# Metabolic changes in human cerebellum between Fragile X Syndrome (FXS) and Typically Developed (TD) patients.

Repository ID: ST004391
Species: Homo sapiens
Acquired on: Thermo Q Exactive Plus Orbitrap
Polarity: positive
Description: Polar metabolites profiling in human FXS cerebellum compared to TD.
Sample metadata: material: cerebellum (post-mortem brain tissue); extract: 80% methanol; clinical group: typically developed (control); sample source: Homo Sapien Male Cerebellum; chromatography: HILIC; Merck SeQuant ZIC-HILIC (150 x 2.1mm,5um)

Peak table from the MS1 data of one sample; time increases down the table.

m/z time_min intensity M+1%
936.892 1.69 2.1e4 -
138.066 1.69 2.1e4 -
87.092 1.71 3.0e5 -
113.104 1.71 4.1e4 -
167.107 1.71 2.5e4 -
189.122 1.71 2.5e4 -
193.122 1.71 2.1e4 -
339.311 1.74 3.7e4 -
124.076 1.74 2.6e4 -
105.074 1.74 2.5e4 -
165.102 1.74 2.2e4 -
199.217 1.76 6.1e4 -
200.128 1.76 2.6e4 -
124.087 1.79 6.2e4 -
622.443 1.79 2.7e4 -
215.154 1.81 8.8e4 -
212.106 1.81 5.1e4 -
382.042 1.81 2.9e4 -
129.066 1.81 2.8e4 -
151.087 1.81 2.1e4 -
890.638 1.83 1.0e5 76
826.676 1.83 8.5e4 61
906.634 1.83 4.9e4 -
88.079 1.83 4.2e4 -
792.670 1.83 3.9e4 -
182.085 1.83 2.5e4 -
504.324 1.86 2.9e5 35
520.355 1.86 1.8e5 40
577.519 1.86 1.1e5 -
810.681 1.86 1.1e5 51
808.665 1.86 7.9e4 49
814.558 1.86 7.5e4 37
212.085 1.86 7.2e4 -
828.690 1.86 5.1e4 63
908.647 1.86 4.7e4 -
372.257 1.86 4.2e4 -
796.665 1.86 4.0e4 -
902.574 1.86 4.0e4 -
74.095 1.86 3.9e4 -
788.543 1.88 3.4e5 46
554.176 1.88 2.6e5 49
702.213 1.88 2.3e5 71
627.535 1.88 2.2e5 40
904.590 1.88 2.0e5 52
776.232 1.88 1.4e5 73
840.575 1.88 1.2e5 38
812.543 1.88 1.1e5 38
850.251 1.88 8.9e4 74
417.314 1.88 7.3e4 -
762.528 1.88 7.2e4 55
736.542 1.88 6.4e4 56
434.780 1.88 5.5e4 -
876.559 1.88 5.1e4 -
599.503 1.88 5.0e4 -
887.563 1.88 4.8e4 -
445.333 1.88 4.3e4 -
357.278 1.88 4.0e4 -
487.297 1.88 3.5e4 -
651.535 1.88 3.4e4 -
551.503 1.88 3.2e4 -
92.949 1.88 2.9e4 -
364.342 1.88 2.5e4 -
628.194 1.91 3.1e5 52
371.101 1.91 2.1e5 25
480.157 1.91 1.1e5 -
372.293 1.91 1.1e5 -
816.574 1.91 7.9e4 45
403.299 1.91 7.6e4 -
78.723 1.91 7.5e4 -
290.189 1.91 7.3e4 -
854.574 1.91 6.9e4 -
429.314 1.91 6.3e4 -
818.589 1.91 6.2e4 -
344.262 1.91 6.1e4 -
605.550 1.91 5.4e4 -
87.839 1.91 3.7e4 -
73.717 1.91 3.1e4 -
463.130 1.93 1.5e5 50
223.064 1.93 1.1e5 -
389.111 1.93 1.1e5 -
445.120 1.93 1.1e5 -
536.165 1.93 6.5e4 -
256.850 1.93 5.2e4 -
190.071 1.93 4.4e4 -
511.303 1.93 4.3e4 -
846.477 1.93 3.4e4 -
134.063 1.93 3.4e4 -
824.696 1.93 3.1e4 -
669.621 1.93 2.7e4 -
782.569 1.96 2.2e5 42
806.569 1.96 1.7e5 46
293.191 1.96 1.7e5 30
350.217 1.96 1.4e5 -
786.600 1.96 1.3e5 61
297.082 1.96 1.3e5 -
776.558 1.96 1.1e5 54
758.569 1.96 1.1e5 51
677.459 1.96 1.1e5 45
300.199 1.96 1.0e5 39
430.243 1.96 9.5e4 -
610.184 1.96 8.7e4 47
566.551 1.96 8.6e4 39
834.600 1.96 8.5e4 -
338.341 1.96 7.4e4 -
431.383 1.96 7.1e4 -
647.458 1.96 6.9e4 -
384.772 1.96 6.1e4 -
750.545 1.96 6.1e4 -
342.300 1.96 5.6e4 -
558.421 1.96 5.1e4 -
485.288 1.96 4.8e4 -
764.522 1.96 4.7e4 -
508.189 1.96 4.1e4 -
748.526 1.96 4.1e4 -
826.537 1.96 3.6e4 -
732.555 1.98 1.5e5 42
810.600 1.98 1.2e5 53
416.228 1.98 1.1e5 -
752.558 1.98 1.0e5 -
314.269 1.98 8.1e4 -
768.553 1.98 8.1e4 42
808.585 1.98 7.8e4 -
728.558 1.98 7.5e4 -
778.573 1.98 6.7e4 -
339.289 1.98 6.6e4 -
505.411 1.98 5.8e4 -
219.174 1.98 5.5e4 -
832.585 1.98 4.0e4 -
113.112 1.98 3.6e4 -
313.274 1.98 3.5e4 -
460.269 2.01 2.0e5 -
283.169 2.01 1.4e5 -
415.211 2.01 1.3e5 -
500.379 2.01 1.1e5 -
432.238 2.01 9.8e4 -
706.538 2.01 9.1e4 -
632.401 2.01 8.3e4 -
84.509 2.01 6.5e4 -
328.226 2.01 6.0e4 -
297.242 2.01 5.4e4 -
190.050 2.01 3.6e4 -
308.280 2.01 3.3e4 -
146.980 2.03 3.2e5 -
788.616 2.03 1.8e5 50
177.055 2.03 1.0e5 -
304.175 2.03 9.0e4 -
113.060 2.03 8.3e4 -
702.542 2.03 5.6e4 -
246.152 2.03 5.3e4 -
294.227 2.03 4.3e4 -
685.203 2.03 3.8e4 -
316.285 2.03 3.6e4 -
358.295 2.03 3.5e4 -
150.027 2.03 3.0e4 -
512.416 2.03 2.7e4 -
530.391 2.05 3.5e5 26
243.183 2.05 2.0e5 29
485.333 2.05 1.8e5 -
442.337 2.05 1.6e5 21
369.352 2.05 1.0e5 -
729.589 2.05 9.4e4 -
171.138 2.05 7.5e4 -
398.290 2.05 6.1e4 -
548.297 2.05 5.6e4 -
233.915 2.05 5.2e4 -
728.603 2.05 5.1e4 -
241.180 2.05 4.4e4 -
88.079 2.05 3.6e4 -
242.175 2.05 3.0e4 -
316.212 2.08 3.2e5 19
118.123 2.08 2.8e5 -
163.075 2.08 1.9e5 -
703.574 2.08 1.6e5 41
384.295 2.08 1.2e5 -
239.128 2.08 1.0e5 -
341.305 2.08 9.0e4 -
155.047 2.08 8.5e4 -
414.285 2.08 7.6e4 -
438.284 2.08 6.5e4 -
813.684 2.08 6.3e4 59
422.290 2.08 6.3e4 -
546.282 2.08 5.9e4 -
376.175 2.08 5.7e4 -
171.146 2.08 5.1e4 -
211.169 2.08 5.1e4 -
95.086 2.08 5.0e4 -
367.269 2.08 5.0e4 -
123.117 2.08 4.4e4 -
195.138 2.08 4.0e4 -
81.289 2.08 3.7e4 -
202.107 2.08 3.2e4 -
278.248 2.08 3.2e4 -
153.091 2.08 3.1e4 -
288.181 2.08 3.0e4 -
300.217 2.10 3.1e5 20
466.329 2.10 2.8e5 28
228.196 2.10 2.2e5 -
172.170 2.10 2.1e5 -
255.159 2.10 1.3e5 -
98.985 2.10 1.2e5 -
